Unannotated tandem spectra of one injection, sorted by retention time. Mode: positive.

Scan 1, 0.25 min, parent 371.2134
84.078; 0.089 / 96.070; 0.076 / 97.070; 0.115 / 104.986; 0.072 / 111.068; 0.069 / 118.079; 0.589 /
125.060; 0.116 / 140.058; 0.214 / 143.996; 0.071 / 147.101; 0.071 / 151.079; 0.071 / 162.040; 0.111 /
167.106; 0.304 / 176.021; 0.074 / 176.053; 0.187 / 177.056; 0.088 / 184.964; 0.150 / 185.002; 0.070 /
194.116; 0.154 / 195.099; 1.000 / 196.099; 0.143 / 200.028; 0.070 / 237.113; 0.188 / 246.157; 0.075 /
254.143; 0.714 / 255.149; 0.118 / 258.128; 0.076 / 316.101; 0.099

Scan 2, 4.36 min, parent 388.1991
86.091; 0.489 / 116.072; 0.781 / 120.083; 1.000 / 123.114; 0.496 / 143.098; 0.548 / 147.045; 0.562 /
171.152; 0.891 / 172.009; 0.496 / 172.152; 0.752 / 187.183; 0.504 / 195.114; 0.482 / 202.112; 0.482 /
227.049; 0.628 / 231.151; 0.745 / 233.067; 0.504 / 252.102; 0.606 / 255.065; 0.511 / 258.114; 0.489 /
284.170; 0.533 / 285.032; 0.555 / 294.118; 0.489 / 298.148; 0.511 / 324.145; 0.482 / 326.668; 0.584 /
332.134; 0.496 / 345.662; 0.548 / 357.128; 0.504 / 368.169; 0.562

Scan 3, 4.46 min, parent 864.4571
145.073; 0.122 / 173.131; 0.120 / 213.119; 0.157 / 215.137; 0.236 / 227.101; 0.199 / 229.151; 0.200 /
230.115; 0.268 / 230.153; 0.116 / 244.127; 1.000 / 245.130; 0.304 / 326.206; 0.123 / 361.198; 0.132 /
469.264; 0.122 / 470.224; 0.127 / 474.233; 0.116 / 508.265; 0.197 / 509.233; 0.134 / 562.373; 0.116 /
586.276; 0.123 / 614.237; 0.165 / 656.331; 0.202 / 660.359; 0.132 / 707.382; 0.317 / 746.397; 0.123 /
747.903; 0.156 / 793.375; 0.136 / 835.805; 0.134 / 864.463; 0.165

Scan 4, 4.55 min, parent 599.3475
119.081; 0.177 / 120.082; 0.133 / 126.092; 0.118 / 136.078; 0.092 / 197.125; 0.092 / 217.133; 0.138 /
230.113; 0.269 / 245.128; 0.131 / 263.139; 0.092 / 279.168; 0.088 / 287.137; 0.089 / 296.194; 0.282 /
298.171; 0.147 / 331.162; 0.256 / 342.178; 0.184 / 344.175; 0.087 / 360.192; 0.178 / 363.211; 0.170 /
376.227; 0.247 / 395.269; 0.154 / 397.249; 0.181 / 411.744; 0.108 / 473.277; 1.000 / 474.277; 0.461 /
496.311; 0.090 / 511.291; 0.100 / 572.343; 0.141 / 574.315; 0.095

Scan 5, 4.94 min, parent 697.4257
115.039; 0.124 / 133.084; 0.255 / 134.044; 0.126 / 177.109; 0.120 / 187.117; 0.137 / 199.130; 0.155 /
227.101; 0.126 / 245.112; 0.257 / 303.187; 0.128 / 326.199; 0.126 / 341.216; 0.120 / 344.179; 0.166 /
358.199; 0.153 / 363.221; 0.124 / 392.782; 0.122 / 393.247; 0.128 / 421.248; 0.120 / 454.754; 0.126 /
467.259; 0.122 / 473.276; 1.000 / 473.335; 0.248 / 474.275; 0.418 / 474.733; 0.331 / 475.281; 0.161 /
606.365; 0.126 / 621.883; 0.124 / 633.237; 0.139 / 697.435; 0.122

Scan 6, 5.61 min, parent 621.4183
127.087; 0.125 / 155.043; 0.137 / 175.038; 0.123 / 205.198; 0.119 / 232.000; 0.100 / 240.161; 0.102 /
281.152; 0.100 / 285.059; 0.113 / 311.211; 0.125 / 312.974; 0.098 / 407.940; 0.110 / 409.077; 0.108 /
409.286; 0.106 / 419.239; 0.127 / 427.275; 0.098 / 444.867; 0.115 / 449.766; 0.110 / 457.118; 0.096 /
463.242; 0.125 / 466.916; 0.094 / 470.113; 0.113 / 483.181; 0.094 / 484.926; 0.098 / 503.615; 0.112 /
516.974; 0.108 / 539.998; 0.094 / 616.353; 0.106 / 621.417; 1.000

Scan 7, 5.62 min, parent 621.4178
151.004; 0.122 / 156.070; 0.122 / 158.098; 0.115 / 195.111; 0.106 / 202.106; 0.097 / 230.029; 0.101 /
235.098; 0.159 / 237.120; 0.101 / 286.934; 0.175 / 290.935; 0.126 / 298.144; 0.101 / 304.174; 0.129 /
319.947; 0.099 / 340.972; 0.140 / 343.087; 0.103 / 363.092; 0.168 / 382.869; 0.179 / 411.029; 0.133 /
413.261; 0.103 / 418.015; 0.106 / 432.840; 0.103 / 457.186; 0.172 / 530.133; 0.099 / 531.328; 0.122 /
540.112; 0.131 / 541.004; 0.106 / 615.243; 0.122 / 621.421; 1.000

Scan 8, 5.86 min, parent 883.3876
115.038; 0.148 / 135.003; 0.166 / 164.003; 0.090 / 183.152; 0.116 / 228.978; 0.116 / 239.099; 0.116 /
315.991; 0.146 / 330.230; 0.101 / 344.199; 0.127 / 396.272; 0.142 / 409.012; 0.114 / 443.267; 0.127 /
450.811; 0.088 / 453.188; 1.000 / 454.189; 0.282 / 507.996; 0.105 / 545.010; 0.103 / 569.898; 0.105 /
662.076; 0.135 / 669.154; 0.103 / 680.914; 0.140 / 687.419; 0.095 / 688.274; 0.101 / 702.511; 0.108 /
710.458; 0.097 / 725.126; 0.095 / 817.118; 0.097 / 849.470; 0.138

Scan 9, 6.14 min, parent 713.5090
141.943; 0.022 / 278.100; 0.022 / 282.280; 0.137 / 283.281; 0.093 / 284.247; 0.020 / 284.288; 0.031 /
291.681; 0.021 / 297.291; 0.028 / 299.305; 1.000 / 300.308; 0.163 / 300.352; 0.023 / 301.310; 0.042 /
350.118; 0.021 / 406.138; 0.021 / 437.192; 0.046

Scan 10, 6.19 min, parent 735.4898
117.091; 0.080 / 117.998; 0.085 / 134.999; 0.060 / 166.090; 0.074 / 173.202; 0.067 / 175.131; 0.082 /
197.037; 0.059 / 209.017; 0.059 / 224.155; 0.061 / 225.192; 0.067 / 233.173; 0.146 / 254.151; 0.082 /
291.770; 0.065 / 306.279; 0.060 / 323.304; 0.201 / 323.398; 0.061 / 327.134; 0.082 / 437.194; 1.000 /
438.195; 0.277 / 440.187; 0.069 / 444.959; 0.061 / 479.281; 0.061 / 486.774; 0.067 / 584.340; 0.082 /
594.005; 0.060 / 605.200; 0.069 / 630.703; 0.080 / 672.975; 0.072

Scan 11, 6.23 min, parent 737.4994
129.103; 0.055 / 135.010; 0.055 / 169.010; 0.066 / 176.031; 0.060 / 212.147; 0.068 / 217.831; 0.059 /
225.804; 0.055 / 265.092; 0.054 / 272.152; 0.071 / 292.983; 0.065 / 319.009; 0.056 / 323.306; 0.162 /
334.714; 0.057 / 336.998; 0.066 / 350.915; 0.054 / 358.218; 0.059 / 373.268; 0.063 / 413.232; 0.058 /
437.192; 1.000 / 438.191; 0.281 / 438.263; 0.057 / 439.205; 0.097 / 440.229; 0.058 / 493.265; 0.056 /
559.003; 0.057 / 565.120; 0.056 / 691.004; 0.056 / 737.500; 0.434

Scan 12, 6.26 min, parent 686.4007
116.073; 0.068 / 117.080; 0.064 / 151.006; 0.064 / 162.051; 0.066 / 172.998; 0.082 / 204.234; 0.057 /
216.919; 0.061 / 247.109; 0.057 / 250.928; 0.055 / 269.851; 0.054 / 270.185; 0.820 / 271.187; 0.295 /
271.883; 0.068 / 272.201; 1.000 / 273.201; 0.195 / 274.847; 0.049 / 282.904; 0.063 / 294.180; 0.055 /
309.036; 0.051 / 438.192; 0.061 / 442.011; 0.066 / 467.662; 0.076 / 502.107; 0.059 / 511.118; 0.058 /
520.976; 0.050 / 558.288; 0.051 / 595.056; 0.051 / 597.041; 0.050

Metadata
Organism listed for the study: Homo sapiens
MS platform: maXis
Preparation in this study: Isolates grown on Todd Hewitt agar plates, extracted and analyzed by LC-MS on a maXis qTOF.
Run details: material: clinical isolate from cystic fibrosis patient; medium: Todd Hewitt agar
Project: CF Strains Todd Hewitt Agar
Keywords: Cystic fibrosis, bacterial isolates
